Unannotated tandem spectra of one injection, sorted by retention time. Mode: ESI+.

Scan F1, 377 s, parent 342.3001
{296.2931, 100}
{297.2966, 16}
{240.2286, 11}
{254.2461, 8}
{278.2851, 6}
{137.0544, 6}
{86.0872, 5}
{255.2514, 3}
{268.2992, 3}
{226.2546, 3}
{298.3031, 2}

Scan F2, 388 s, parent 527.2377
{524.3952, 100}
{525.3975, 44}
{527.2358, 17}
{194.9988, 15}
{176.9876, 9}
{379.1617, 6}
{459.3433, 6}
{236.1440, 6}
{333.2446, 6}
{144.0961, 5}
{198.9697, 4}
{435.1944, 3}
{453.1974, 3}
{471.2078, 3}
{460.3472, 2}
{211.2049, 2}
{285.2440, 2}

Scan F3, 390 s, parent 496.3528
{184.0695, 100}
{393.2963, 38}
{409.1732, 8}
{394.2997, 8}
{407.2756, 7}
{185.0716, 6}
{437.2037, 6}
{198.9722, 6}
{124.9924, 6}
{236.1479, 4}
{313.2753, 4}
{86.0877, 4}
{437.2915, 3}
{395.3065, 2}
{496.3541, 2}
{407.1558, 2}

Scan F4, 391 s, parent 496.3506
{184.0692, 100}
{393.2966, 21}
{409.1718, 12}
{198.9707, 9}
{185.0712, 7}
{124.9940, 5}
{313.2724, 5}
{394.3023, 4}
{86.0869, 4}
{236.1476, 3}
{407.2780, 3}
{437.2034, 3}

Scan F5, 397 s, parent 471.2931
{471.2931, 100}
{236.1463, 18}
{313.2715, 15}
{144.0964, 7}
{285.2404, 4}
{297.2414, 3}
{100.1037, 3}
{299.2550, 3}
{201.0318, 2}
{347.2428, 2}
{469.2671, 2}

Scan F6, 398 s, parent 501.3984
{409.1720, 100}
{198.9706, 74}
{501.3973, 62}
{410.1747, 21}
{236.1468, 18}
{144.0954, 10}
{339.2879, 7}
{498.3756, 6}
{313.2733, 6}
{339.2495, 5}
{184.0689, 5}
{216.9819, 4}
{499.3793, 4}
{100.1040, 3}
{427.1831, 3}
{185.0404, 3}
{459.2514, 3}
{124.9311, 3}
{186.0741, 2}
{97.0919, 2}
{340.2916, 2}
{109.0935, 2}

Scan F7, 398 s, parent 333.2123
{333.2129, 100}
{104.9602, 29}
{122.9707, 13}
{331.2363, 8}
{91.0432, 5}

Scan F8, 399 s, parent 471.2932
{471.2943, 100}
{299.2578, 53}
{236.1460, 35}
{297.2389, 18}
{300.2606, 12}
{144.0966, 11}
{313.2723, 11}
{100.1049, 7}
{314.2791, 7}
{285.2437, 5}
{200.9477, 5}
{95.0767, 5}
{298.2419, 4}
{198.9703, 4}

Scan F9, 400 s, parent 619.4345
{221.1509, 100}
{540.0072, 99}
{287.1992, 58}
{477.9883, 36}
{619.4338, 34}
{558.0184, 33}
{393.9707, 19}
{455.9868, 17}
{601.4244, 17}
{165.0853, 16}
{475.9940, 15}
{222.1542, 15}
{288.2029, 14}
{415.9719, 12}
{203.1394, 12}
{413.9765, 12}
{181.1175, 11}
{351.9619, 11}
{331.9521, 10}
{379.2634, 7}
{121.0948, 7}
{159.1111, 7}
{602.4283, 7}
{541.0101, 7}
{457.9834, 7}
{289.9429, 7}
{313.2152, 7}
{301.2166, 7}
{233.1525, 6}
{225.1523, 6}
{145.0959, 6}
{119.0781, 6}
{155.1017, 6}
{583.4139, 6}
{151.0693, 5}
{353.9561, 5}

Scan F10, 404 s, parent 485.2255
{198.9707, 100}
{393.1774, 86}
{485.2249, 28}
{394.1809, 19}
{184.0693, 8}
{104.0993, 7}
{124.9300, 6}
{395.1883, 5}
{199.9742, 5}
{482.3619, 4}
{216.9814, 3}
{257.0174, 3}
{411.1886, 2}

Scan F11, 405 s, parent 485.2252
{393.1773, 100}
{198.9707, 97}
{485.2238, 26}
{394.1798, 18}
{104.0987, 14}
{184.0687, 7}
{124.9938, 5}
{199.9743, 5}
{395.1879, 5}
{124.9303, 4}
{216.9798, 4}
{482.3630, 4}
{257.0136, 4}
{311.2574, 3}
{411.1878, 3}

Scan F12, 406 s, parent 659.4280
{659.4289, 100}
{641.4171, 2}
{327.1894, 2}
{485.2275, 2}
{393.1743, 1}
{639.4017, 1}
{328.1921, 1}
{311.2510, 1}
{656.4018, 1}

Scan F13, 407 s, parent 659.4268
{659.4277, 100}
{327.1897, 2}
{641.4120, 2}
{393.1775, 1}
{642.4203, 1}
{485.2211, 1}
{657.4016, 1}
{353.2120, 1}

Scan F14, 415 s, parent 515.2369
{423.1889, 100}
{198.9704, 71}
{515.2344, 31}
{424.1948, 21}
{216.9810, 8}
{155.0030, 2}
{425.1948, 2}
{124.9289, 2}

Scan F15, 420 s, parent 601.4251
{221.1507, 100}
{287.1985, 49}
{165.0865, 43}
{151.0696, 27}
{601.4264, 24}
{203.1389, 20}
{121.0943, 16}
{159.1114, 15}
{233.1523, 15}
{585.4283, 15}
{207.1347, 14}
{145.0958, 14}
{161.0910, 14}
{222.1554, 14}
{167.1019, 14}
{199.1461, 13}
{163.1068, 13}
{288.2002, 12}
{313.2154, 11}
{189.1218, 11}
{583.4136, 10}
{119.0781, 10}
{173.1276, 10}
{133.0930, 10}
{171.1109, 10}
{301.2142, 10}
{105.0613, 10}
{143.0786, 9}
{147.1102, 9}
{135.1108, 9}
{225.1604, 9}
{123.1099, 9}
{95.0778, 8}
{109.0927, 8}
{209.1297, 8}
{107.0767, 8}

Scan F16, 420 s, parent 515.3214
{515.3188, 100}
{423.1879, 35}
{198.9706, 34}
{424.1922, 10}
{155.0050, 7}
{98.9757, 4}
{459.2603, 2}
{327.2865, 2}
{216.9779, 2}
{124.9301, 2}
{173.0158, 2}

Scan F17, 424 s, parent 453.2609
{155.0049, 100}
{98.9753, 40}
{173.0171, 12}
{229.0455, 4}
{285.2418, 4}
{299.2575, 3}
{156.0106, 3}
{124.9924, 2}

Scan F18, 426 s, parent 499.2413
{407.1932, 100}
{198.9705, 99}
{499.2411, 32}
{408.1992, 18}
{236.1450, 9}
{184.0689, 6}
{216.9809, 5}
{199.9745, 4}
{124.9315, 4}
{409.2059, 3}
{257.0131, 3}
{425.2046, 2}
{142.9440, 2}
{182.9740, 2}
{237.1469, 2}

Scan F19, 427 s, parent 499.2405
{198.9711, 100}
{407.1933, 96}
{499.2396, 34}
{408.1978, 21}
{236.1462, 6}
{216.9814, 5}
{124.9305, 4}
{199.9753, 4}
{184.0680, 3}
{409.2029, 3}

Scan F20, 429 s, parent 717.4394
{717.4413, 100}
{555.3862, 6}
{556.3928, 2}
{601.2600, 2}
{486.2067, 1}
{499.2437, 1}
{437.1815, 1}
{184.0706, 1}
{509.2010, 1}

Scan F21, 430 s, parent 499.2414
{198.9707, 100}
{407.1928, 90}
{499.2407, 35}
{408.1952, 19}
{216.9817, 7}
{124.9306, 4}
{199.9725, 4}
{409.1967, 3}
{184.0720, 3}

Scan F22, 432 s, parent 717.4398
{717.4393, 100}
{601.2623, 6}
{555.3937, 6}
{602.2676, 2}
{556.3942, 2}
{499.2453, 2}
{437.1250, 1}
{198.9678, 1}
{486.2064, 1}

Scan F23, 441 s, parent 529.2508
{198.9709, 100}
{529.2524, 45}
{437.2040, 30}
{341.3040, 25}
{216.9827, 13}
{342.3058, 10}
{526.4125, 6}
{98.9762, 5}
{354.2999, 5}
{438.2010, 5}
{155.0062, 5}
{455.2146, 4}
{106.0410, 3}
{173.0160, 3}
{124.9298, 3}
{194.9994, 3}
{355.3009, 3}

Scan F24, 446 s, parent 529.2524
{437.2042, 100}
{198.9704, 74}
{529.2509, 35}
{438.2068, 24}
{341.3034, 17}
{342.3069, 8}
{216.9815, 5}
{155.0050, 4}
{439.2101, 3}
{199.9738, 3}
{173.0159, 2}
{124.9295, 2}

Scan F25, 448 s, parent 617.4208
{109.0934, 100}
{147.0750, 34}
{135.0740, 28}
{157.0959, 21}
{159.0754, 20}
{161.0912, 19}
{167.1019, 19}
{119.0784, 18}
{145.0954, 16}
{121.0943, 16}
{171.1119, 15}
{133.0949, 14}
{225.1248, 14}
{173.0918, 14}
{197.1288, 13}
{213.1243, 13}
{233.1505, 13}
{173.1281, 13}
{209.1293, 12}
{195.1128, 12}
{137.0899, 12}
{199.1445, 12}
{183.1130, 11}
{143.0800, 11}
{159.1117, 11}
{149.0906, 11}
{107.0774, 11}
{169.0964, 11}
{110.0968, 10}
{207.1138, 9}
{131.0793, 8}
{105.0616, 8}
{540.0061, 8}
{221.1290, 8}
{199.1082, 7}
{185.1284, 7}

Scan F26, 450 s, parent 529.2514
{437.2036, 100}
{198.9704, 69}
{529.2518, 33}
{438.2061, 23}
{341.3042, 8}
{216.9808, 4}
{342.3064, 4}
{439.2080, 3}
{124.9317, 2}
{455.2126, 2}

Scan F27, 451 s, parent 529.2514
{437.2043, 100}
{198.9706, 84}
{529.2522, 35}
{438.2067, 16}
{216.9819, 4}
{124.9309, 4}
{341.3035, 3}
{439.2095, 3}
{342.3069, 3}
{199.9739, 2}

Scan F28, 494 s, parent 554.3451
{369.3368, 100}
{370.3390, 40}
{155.0045, 20}
{382.3329, 12}
{383.3279, 8}
{88.0303, 8}
{173.0163, 8}
{349.2079, 8}
{98.9774, 8}
{158.9612, 7}
{95.0771, 6}
{81.0604, 5}
{184.8855, 5}
{85.0905, 5}
{226.9438, 5}
{237.1080, 5}
{216.9213, 4}
{371.3508, 4}

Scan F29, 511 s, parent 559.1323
{559.1326, 100}
{557.2855, 18}
{198.9715, 12}
{486.4304, 9}
{184.8828, 9}
{123.1094, 5}
{194.9988, 3}
{216.9823, 3}
{465.2250, 3}
{517.2943, 3}
{327.2282, 3}

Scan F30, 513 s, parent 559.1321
{559.1314, 100}
{198.9710, 14}
{557.2847, 10}
{123.1094, 6}
{486.4290, 5}
{184.8834, 5}
{465.2340, 4}
{226.9509, 4}
{216.9801, 3}
{225.0599, 3}
{533.2111, 3}

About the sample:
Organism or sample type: Kyphosus sandwicensis
Acquired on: maXis
Preparation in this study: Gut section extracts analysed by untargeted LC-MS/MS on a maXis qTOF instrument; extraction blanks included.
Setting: farmed
Material: gut (foregut or midgut)
Treatment: Sargassum diet
Title: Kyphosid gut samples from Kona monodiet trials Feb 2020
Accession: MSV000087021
